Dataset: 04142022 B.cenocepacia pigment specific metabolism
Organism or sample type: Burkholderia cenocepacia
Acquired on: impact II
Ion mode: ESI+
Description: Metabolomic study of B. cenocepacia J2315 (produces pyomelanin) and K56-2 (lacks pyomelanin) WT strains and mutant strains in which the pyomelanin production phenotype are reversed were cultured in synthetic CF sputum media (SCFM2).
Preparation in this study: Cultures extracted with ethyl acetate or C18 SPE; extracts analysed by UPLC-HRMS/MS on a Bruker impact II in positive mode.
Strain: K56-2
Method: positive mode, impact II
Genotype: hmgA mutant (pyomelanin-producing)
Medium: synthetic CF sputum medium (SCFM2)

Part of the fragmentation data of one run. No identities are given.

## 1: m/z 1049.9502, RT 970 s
        mz     Height
  1049.448        943
  1049.950        999

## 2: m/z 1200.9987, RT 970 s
        mz     Height
   155.069         10
  1198.001         11
  1198.518          8
  1200.997        999

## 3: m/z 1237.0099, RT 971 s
        mz     Height
  1236.508        818
  1237.009        999
  1237.510        731

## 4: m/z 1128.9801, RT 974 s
        mz     Height
   155.070          7
  1128.978        999

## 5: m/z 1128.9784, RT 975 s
        mz     Height
   155.070          8
  1128.977        999

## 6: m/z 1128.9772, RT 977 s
        mz     Height
   155.070          7
  1128.978        999

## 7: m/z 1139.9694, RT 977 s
        mz     Height
   155.070         67
   241.108         30
  1136.960         43
  1137.461         34
  1139.968        999

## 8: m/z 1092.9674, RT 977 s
        mz     Height
  1092.467        806
  1092.967        999

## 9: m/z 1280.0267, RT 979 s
        mz     Height
  1279.527        789
  1280.029        999

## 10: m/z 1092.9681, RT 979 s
        mz     Height
  1092.468        854
  1092.969        999

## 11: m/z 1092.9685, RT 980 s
        mz     Height
  1092.465        900
  1092.965        999

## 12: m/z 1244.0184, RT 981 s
        mz     Height
  1243.516        828
  1244.016        999
  1244.518        687

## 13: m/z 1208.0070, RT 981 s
        mz     Height
  1207.505        815
  1208.007        999

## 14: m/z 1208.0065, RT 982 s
        mz     Height
  1207.504        794
  1208.006        999

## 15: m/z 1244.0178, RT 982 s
        mz     Height
  1243.516        795
  1244.018        999

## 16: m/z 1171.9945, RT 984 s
        mz     Height
  1171.493        776
  1171.995        999

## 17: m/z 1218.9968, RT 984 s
        mz     Height
  1182.484         36
  1182.992         54
  1215.992         50
  1216.489        108
  1216.985         87
  1217.485         59
  1218.997        999

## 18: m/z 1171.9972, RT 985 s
        mz     Height
  1171.494        819
  1171.996        999

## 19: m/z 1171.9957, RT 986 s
        mz     Height
  1171.494        805
  1171.995        999

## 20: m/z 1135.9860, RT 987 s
        mz     Height
  1135.482        801
  1135.986        999

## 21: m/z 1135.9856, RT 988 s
        mz     Height
  1135.483        858
  1135.985        999

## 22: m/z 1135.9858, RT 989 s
        mz     Height
  1135.483        849
  1135.984        999
  1136.485        647

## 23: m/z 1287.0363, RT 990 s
        mz     Height
  1286.533        754
  1287.034        999

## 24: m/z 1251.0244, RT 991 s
        mz     Height
  1250.522        817
  1251.025        999

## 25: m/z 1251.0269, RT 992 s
        mz     Height
  1250.521        798
  1251.024        999
  1251.524        715

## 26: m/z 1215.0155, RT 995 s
        mz     Height
  1214.512        844
  1215.014        999
  1215.515        739

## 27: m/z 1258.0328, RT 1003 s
        mz     Height
  1257.529        731
  1258.031        999
  1258.532        657

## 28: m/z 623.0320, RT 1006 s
        mz     Height
   125.990        149
   269.936        167
   331.954        211
   351.960        199
   393.971        534
   413.977        287
   415.974        188
   455.985        262
   475.994        257
   477.988        430
   540.008        854
   558.019        244
   623.032        999

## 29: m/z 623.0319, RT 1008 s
        mz     Height
   125.992         93
   269.939        109
   289.944        127
   309.952        101
   331.955        318
   351.960        117
   393.970        484
   413.979        253
   415.972        215
   455.987        315
   475.993        297
   477.991        380
   540.006        623
   558.017        267
   623.031        999

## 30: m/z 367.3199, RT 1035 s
        mz     Height
    96.055         71
   155.154         65
   198.135        103
   254.198        343
   310.260        587
   367.321        999

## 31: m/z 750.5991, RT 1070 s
        mz     Height
   189.015         22
   301.142        119
   360.323         22
   413.266        999
   414.269        240
   415.271         34

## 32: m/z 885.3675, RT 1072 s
        mz     Height
    83.049         36
    91.054        208
   119.085        999
   120.088         81
   377.056         83
   495.136         49
   649.212         88
   689.242         99
   690.243         39
   767.291         57
   768.288         45
   807.321         68
   885.365        920

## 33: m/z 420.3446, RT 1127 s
        mz     Height
   114.091         51
   122.058        136
   149.023        169
   420.344        999

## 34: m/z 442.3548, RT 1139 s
        mz     Height
    91.054        999
    92.058         74
   196.144         23
   350.293        106
   442.354        675

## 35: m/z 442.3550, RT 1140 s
        mz     Height
    91.054        999
    92.058         72
   196.144         47
   350.292        117
   351.293         40
   442.354        691

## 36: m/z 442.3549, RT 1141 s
        mz     Height
    86.097         36
    91.054        999
    92.058         67
   132.102         23
   196.146         33
   350.292        114
   351.296         27
   442.354        654

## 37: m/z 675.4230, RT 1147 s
        mz     Height
   200.952         27
   675.423        999

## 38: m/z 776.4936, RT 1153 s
        mz     Height
   111.043         56
   119.086        999
   120.089         75
   129.054         43
   133.066         48
   135.080         42
   731.436         93
   743.505         65
   776.496        356

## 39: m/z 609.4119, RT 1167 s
        mz     Height
   200.952        136
   609.410        999

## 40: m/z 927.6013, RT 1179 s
        mz     Height
   645.345         44
   927.600        999
